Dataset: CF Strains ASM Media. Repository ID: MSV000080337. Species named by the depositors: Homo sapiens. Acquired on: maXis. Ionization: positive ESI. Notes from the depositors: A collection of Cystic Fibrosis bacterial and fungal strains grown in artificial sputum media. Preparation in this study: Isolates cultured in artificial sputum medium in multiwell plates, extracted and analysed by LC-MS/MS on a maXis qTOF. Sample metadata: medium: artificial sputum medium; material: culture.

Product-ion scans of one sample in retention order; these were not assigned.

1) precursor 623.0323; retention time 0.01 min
strong (>20%): m/z 540.003	351.960	477.982	413.977	455.981
weak (<20%): m/z 415.963	395.964	494.005	456.984	270.980	558.020	416.952	206.968	313.824	267.940	478.991	541.007	289.945

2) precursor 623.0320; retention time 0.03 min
strong (>20%): m/z 540.007	623.031	331.946	456.982
weak (<20%): m/z 477.986	457.982	620.848	415.967	590.669	398.767	413.976	125.990	455.986	558.007	475.989	289.993	289.944

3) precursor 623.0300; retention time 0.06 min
strong (>20%): m/z 623.035	540.006	558.014	477.987	433.980	393.969	415.969	475.991	614.900
weak (<20%): m/z 478.988	595.908	571.128	288.931	414.986	476.999	455.987	310.998	351.960

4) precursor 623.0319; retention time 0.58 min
strong (>20%): m/z 623.031	540.007	393.966	477.996	333.945	558.018	349.959	475.999	603.888	152.063	594.453	394.078	350.938	285.956	287.956	387.946
weak (<20%): m/z 374.027	541.008

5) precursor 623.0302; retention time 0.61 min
strong (>20%): m/z 623.029	540.002	558.010	477.991
weak (<20%): m/z 252.125	413.978	558.068	289.934	477.077	408.006	233.054	309.959	391.982	206.973	312.015	329.958	559.013	353.952

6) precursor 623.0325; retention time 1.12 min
strong (>20%): m/z 623.034	540.005	541.007	457.983	455.980	559.012	415.981	393.968	350.012	478.979	331.955	351.963	353.950	290.925	289.947	559.064
weak (<20%): m/z 269.967	138.910

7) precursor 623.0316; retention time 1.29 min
strong (>20%): m/z 623.031	540.005	477.988	455.988	475.992	393.969	541.002	391.973	558.015	318.128	413.972	125.991	129.064	272.127	311.954	416.956	441.382	87.029

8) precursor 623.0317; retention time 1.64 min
strong (>20%): m/z 623.031	540.004	558.012	477.988	415.972	393.967	475.993	373.970	333.959
weak (<20%): m/z 353.951	573.720	395.969	477.142	518.903	479.994	373.391	413.981	316.938

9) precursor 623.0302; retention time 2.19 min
strong (>20%): m/z 540.005	623.032	558.016	477.995	415.970	475.998	541.005	371.960	311.945	291.947	469.005	184.966
weak (<20%): m/z 431.916	413.978	559.713	592.497	413.020	416.019

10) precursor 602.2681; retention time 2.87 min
strong (>20%): m/z 183.148	358.198	211.145	217.082	212.150
weak (<20%): m/z 245.108	155.078	359.206	217.119	171.079	114.103	53.941	256.124	127.089	261.145	456.702	340.200	333.136

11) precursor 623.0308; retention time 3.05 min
strong (>20%): m/z 540.000	623.029	136.060	227.921	353.962	252.135	65.954	229.119	110.070	216.072	336.945	413.983	477.985	189.092	293.082	375.156	213.119	155.080

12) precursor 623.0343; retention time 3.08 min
strong (>20%): m/z 540.008	623.031	558.009	351.960	415.969	393.973	331.956
weak (<20%): m/z 521.206	266.155	423.976	478.975	186.125	84.086	224.962	309.963	477.988	112.048	183.078
